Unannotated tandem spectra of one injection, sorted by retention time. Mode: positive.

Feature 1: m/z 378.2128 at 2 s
97.0926: 38 | 99.0993: 69 | 101.0977: 24 | 111.1322: 36 |
113.1416: 31 | 115.1187: 57 | 117.1107: 13 | 123.1089: 16 |
137.1120: 10 | 139.1367: 10 | 141.1296: 20 | 157.0795: 45 |
220.1552: 9 | 248.1231: 23 | 315.0823: 12 | 343.2231: 26 |
360.3707: 65 | 361.1880: 100

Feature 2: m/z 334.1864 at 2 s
97.1284: 25 | 101.0773: 25 | 109.0967: 14 | 111.1320: 20 |
113.1154: 31 | 115.0192: 19 | 149.0956: 14 | 157.1992: 12 |
167.1161: 10 | 169.1669: 17 | 171.1651: 26 | 257.0674: 7 |
260.1696: 8 | 274.2991: 9 | 298.1978: 8 | 299.2724: 19 |
316.2948: 46 | 317.2962: 100

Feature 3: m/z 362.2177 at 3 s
97.0996: 17 | 99.0978: 13 | 101.1075: 12 | 111.1175: 6 |
113.0807: 18 | 123.1476: 6 | 141.1408: 4 | 157.0657: 8 |
171.2081: 4 | 271.2133: 5 | 288.1920: 4 | 302.2691: 9 |
317.2419: 5 | 327.1866: 9 | 344.2505: 24 | 345.2231: 100

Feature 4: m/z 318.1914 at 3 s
97.0882: 13 | 99.0601: 19 | 101.0780: 5 | 109.1185: 7 |
113.0101: 8 | 115.1072: 7 | 123.1259: 4 | 125.0579: 5 |
155.1930: 4 | 157.0315: 33 | 169.0660: 12 | 243.1567: 6 |
283.1596: 8 | 300.2458: 12 | 301.1394: 100

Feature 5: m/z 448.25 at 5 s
97.1072: 11 | 99.0926: 19 | 109.1002: 13 | 111.0608: 10 |
113.1273: 9 | 115.1277: 19 | 123.1631: 11 | 141.1154: 11 |
156.9926: 16 | 169.1176: 26 | 187.1063: 8 | 204.1969: 8 |
318.1981: 37 | 371.1606: 10 | 403.2929: 8 | 413.1783: 31 |
430.3192: 25 | 431.2194: 100

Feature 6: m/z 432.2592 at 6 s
275.1184: 5 | 303.0617: 12 | 313.2278: 5 | 320.9510: 10 |
322.8074: 6 | 333.1216: 5 | 335.1819: 5 | 345.2458: 6 |
373.1485: 19 | 375.2384: 6 | 382.2996: 5 | 387.3469: 8 |
389.2827: 7 | 397.3356: 11 | 398.2448: 15 | 415.3199: 70 |
416.3149: 100 | 424.4205: 6

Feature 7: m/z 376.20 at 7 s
97.0620: 12 | 99.0844: 37 | 108.9575: 5 | 111.1448: 9 |
113.1265: 8 | 115.0524: 4 | 123.0013: 5 | 125.0955: 5 |
157.1305: 43 | 169.1973: 8 | 246.2381: 5 | 299.1808: 5 |
301.0915: 5 | 313.1529: 9 | 331.2907: 8 | 341.2511: 31 |
358.3417: 27 | 359.1998: 100

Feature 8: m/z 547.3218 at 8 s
153.1632: 12 | 415.1858: 18 | 417.2055: 76 | 427.2355: 19 |
459.2334: 28 | 470.2281: 26 | 471.3461: 16 | 484.3429: 16 |
487.3567: 37 | 489.3477: 36 | 501.3051: 13 | 503.3195: 18 |
511.3642: 19 | 512.3318: 43 | 528.7811: 48 | 529.4415: 100 |
530.3075: 97 | 538.8719: 12

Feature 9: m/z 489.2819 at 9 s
123.1442: 10 | 285.2184: 9 | 297.2090: 11 | 329.3427: 9 |
359.3334: 30 | 369.2333: 11 | 391.0863: 12 | 401.2150: 19 |
412.1136: 10 | 415.3421: 12 | 426.7783: 9 | 429.2448: 14 |
431.1617: 24 | 445.3155: 10 | 454.4019: 34 | 471.2716: 91 |
472.3662: 100 | 480.8062: 99

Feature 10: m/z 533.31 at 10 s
343.2242: 17 | 360.1294: 15 | 401.2438: 14 | 403.1696: 45 |
413.1841: 17 | 435.0916: 25 | 445.1661: 24 | 459.1559: 20 |
473.2144: 25 | 473.9608: 16 | 475.1914: 58 | 487.4272: 16 |
497.3880: 18 | 498.2742: 40 | 515.2668: 91 | 516.3052: 76 |
521.9514: 14 | 524.8232: 100

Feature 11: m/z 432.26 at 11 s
99.0532: 5 | 113.1214: 5 | 123.0487: 5 | 157.1131: 4 |
355.3297: 4 | 381.3162: 5 | 387.3456: 4 | 397.3548: 12 |
414.3142: 11 | 415.2551: 100 | 415.8936: 4

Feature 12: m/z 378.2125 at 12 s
95.0611: 15 | 99.0604: 68 | 101.1052: 29 | 109.0463: 14 |
111.1361: 28 | 113.0856: 41 | 115.0761: 48 | 123.1580: 28 |
125.1340: 12 | 141.1537: 25 | 142.1673: 15 | 157.0610: 48 |
248.2232: 31 | 327.2120: 18 | 342.2460: 20 | 343.1369: 29 |
360.3235: 100 | 361.2247: 97

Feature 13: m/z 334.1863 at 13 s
97.1260: 44 | 99.1317: 20 | 101.1166: 23 | 109.0552: 11 |
113.1334: 21 | 115.1111: 16 | 123.0344: 16 | 131.0360: 12 |
141.1110: 10 | 149.1545: 16 | 157.0398: 14 | 167.0562: 16 |
169.0570: 20 | 171.1390: 18 | 187.1714: 10 | 299.1700: 13 |
316.2753: 62 | 317.2223: 100

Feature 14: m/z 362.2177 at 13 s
99.1127: 16 | 101.1337: 10 | 109.0116: 8 | 111.1040: 6 |
113.1423: 21 | 115.1269: 12 | 123.1161: 6 | 141.0636: 6 |
157.0667: 12 | 215.1857: 5 | 232.0922: 12 | 271.1654: 5 |
299.1299: 7 | 302.3249: 7 | 317.3278: 5 | 327.3095: 11 |
344.2722: 26 | 345.2102: 100

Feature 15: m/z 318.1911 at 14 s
97.0399: 13 | 99.0487: 21 | 113.0251: 9 | 123.0684: 4 |
125.1632: 5 | 127.1605: 4 | 141.1682: 4 | 155.1707: 5 |
157.0683: 34 | 165.0790: 5 | 169.0789: 9 | 243.1990: 6 |
283.2335: 10 | 300.3713: 13 | 301.1633: 100

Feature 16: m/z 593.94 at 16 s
156.8821: 5 | 335.2944: 5 | 363.2307: 7 | 393.3328: 5 |
405.2699: 7 | 463.3553: 15 | 464.2629: 9 | 479.4627: 6 |
491.2763: 5 | 505.4575: 8 | 533.8721: 100 | 535.3342: 10 |
536.3768: 6 | 559.2725: 8 | 575.4393: 22 | 576.4778: 25 |
577.3262: 12 | 584.9370: 6

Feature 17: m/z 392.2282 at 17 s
97.0112: 18 | 99.0605: 22 | 111.1259: 8 | 113.0777: 19 |
115.0317: 11 | 123.1044: 10 | 157.1192: 22 | 167.0999: 6 |
171.0739: 8 | 262.2236: 8 | 279.1948: 6 | 329.3028: 10 |
332.3124: 7 | 341.0514: 7 | 356.1837: 11 | 357.2272: 23 |
374.1344: 48 | 375.2468: 100

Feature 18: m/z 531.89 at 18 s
123.0982: 19 | 253.2289: 18 | 325.2249: 23 | 341.0719: 18 |
399.2796: 18 | 402.2030: 23 | 443.2776: 20 | 455.3333: 32 |
469.2924: 19 | 471.2081: 22 | 472.1142: 26 | 473.2624: 22 |
495.4898: 18 | 496.3332: 26 | 497.3141: 49 | 513.4021: 62 |
514.3461: 89 | 515.2968: 100

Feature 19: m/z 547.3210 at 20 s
343.2344: 6 | 345.2389: 8 | 357.2066: 7 | 359.2467: 7 |
374.1921: 8 | 417.2647: 26 | 449.2035: 14 | 459.1908: 11 |
473.3159: 6 | 487.2251: 14 | 489.3017: 16 | 501.3150: 9 |
503.2281: 8 | 512.2347: 19 | 529.2356: 72 | 530.2455: 45 |
538.5730: 7 | 547.3138: 100

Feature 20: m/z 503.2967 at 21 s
97.0654: 30 | 99.0440: 32 | 113.0589: 20 | 126.8758: 24 |
255.1235: 30 | 264.2688: 100 | 279.2082: 21 | 279.3009: 21 |
280.2639: 34 | 309.7782: 24 | 371.2084: 30 | 385.1411: 20 |
503.3025: 99

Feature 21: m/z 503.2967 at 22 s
264.3175: 16 | 281.0533: 11 | 286.2845: 9 | 303.2191: 9 |
373.2603: 21 | 383.1411: 16 | 405.0948: 30 | 415.3330: 17 |
440.3197: 12 | 443.1985: 22 | 445.2849: 21 | 458.3745: 9 |
459.2924: 10 | 467.2816: 12 | 468.3086: 30 | 485.2745: 100 |
486.2409: 84 | 494.7987: 20

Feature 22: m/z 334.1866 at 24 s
97.1137: 54 | 99.1212: 20 | 101.1315: 62 | 109.1057: 24 |
111.0700: 27 | 113.1315: 35 | 115.1247: 44 | 149.1595: 20 |
155.1333: 14 | 157.0837: 28 | 167.1108: 29 | 169.1400: 24 |
171.0182: 30 | 204.1837: 18 | 271.2356: 12 | 298.2009: 11 |
299.2289: 22 | 317.3137: 100

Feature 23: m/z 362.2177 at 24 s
95.0755: 7 | 97.0436: 12 | 99.1168: 20 | 111.0994: 5 |
113.1535: 17 | 115.0405: 8 | 123.0794: 9 | 157.1112: 11 |
215.1860: 5 | 232.2332: 8 | 295.2816: 5 | 302.2989: 5 |
317.2619: 6 | 327.2235: 6 | 343.3465: 6 | 344.2603: 21 |
345.1852: 100

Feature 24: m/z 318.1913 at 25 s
95.0864: 5 | 97.0451: 13 | 99.0699: 22 | 101.0849: 7 |
109.1322: 6 | 113.1440: 9 | 115.1380: 9 | 123.1388: 4 |
141.0498: 4 | 155.0971: 5 | 157.0490: 38 | 165.0595: 4 |
169.0800: 10 | 183.1365: 5 | 243.1645: 6 | 283.1747: 8 |
300.3458: 10 | 301.1453: 100

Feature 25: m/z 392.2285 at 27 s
97.0617: 19 | 99.1011: 23 | 111.1140: 9 | 113.1254: 22 |
115.0516: 14 | 123.0737: 12 | 125.0776: 8 | 127.0222: 8 |
157.0367: 32 | 167.0936: 8 | 169.1566: 9 | 171.0799: 9 |
262.2541: 10 | 329.2157: 20 | 356.2946: 11 | 357.1967: 44 |
374.2851: 60 | 375.1782: 100

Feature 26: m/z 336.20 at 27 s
95.0865: 35 | 97.0647: 64 | 115.0753: 41 | 123.0807: 47 |
123.1150: 31 | 132.9090: 34 | 217.0141: 29 | 222.1503: 80 |
318.1642: 33 | 318.2065: 100

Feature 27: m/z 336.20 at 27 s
97.1324: 7 | 99.1159: 9 | 101.0858: 14 | 123.1111: 10 |
141.1460: 6 | 164.1542: 7 | 178.0010: 6 | 206.2176: 8 |
248.2310: 11 | 263.1566: 5 | 274.2148: 7 | 276.2479: 11 |
278.2744: 7 | 285.1687: 17 | 300.2528: 14 | 301.1403: 10 |
318.2223: 100 | 319.1206: 46

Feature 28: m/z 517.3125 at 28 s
197.0695: 18 | 255.1018: 15 | 271.1605: 16 | 299.1119: 21 |
327.2042: 22 | 329.1622: 18 | 385.2646: 20 | 387.1454: 39 |
397.2354: 22 | 419.1062: 21 | 441.3496: 16 | 443.2729: 19 |
457.2656: 32 | 459.1842: 35 | 473.3158: 18 | 482.1663: 40 |
499.2265: 100 | 500.3141: 92

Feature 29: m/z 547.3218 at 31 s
245.1207: 12 | 345.2474: 12 | 357.1490: 14 | 417.2391: 64 |
427.2927: 16 | 433.2674: 14 | 447.3482: 17 | 449.1736: 17 |
459.2687: 35 | 473.3409: 21 | 487.3778: 39 | 489.3073: 26 |
501.4196: 14 | 511.4152: 14 | 512.2613: 42 | 528.6555: 53 |
529.4393: 100 | 530.2935: 93

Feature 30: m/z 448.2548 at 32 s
99.0619: 16 | 101.1240: 7 | 109.0143: 10 | 111.1236: 8 |
115.1427: 10 | 123.1036: 14 | 141.1357: 13 | 157.1021: 15 |
169.0898: 32 | 187.1597: 8 | 301.3376: 8 | 318.2209: 26 |
371.2343: 15 | 381.2779: 8 | 385.2614: 10 | 413.2550: 27 |
430.3425: 29 | 431.2328: 100

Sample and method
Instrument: LTQ Velos ETD
Sample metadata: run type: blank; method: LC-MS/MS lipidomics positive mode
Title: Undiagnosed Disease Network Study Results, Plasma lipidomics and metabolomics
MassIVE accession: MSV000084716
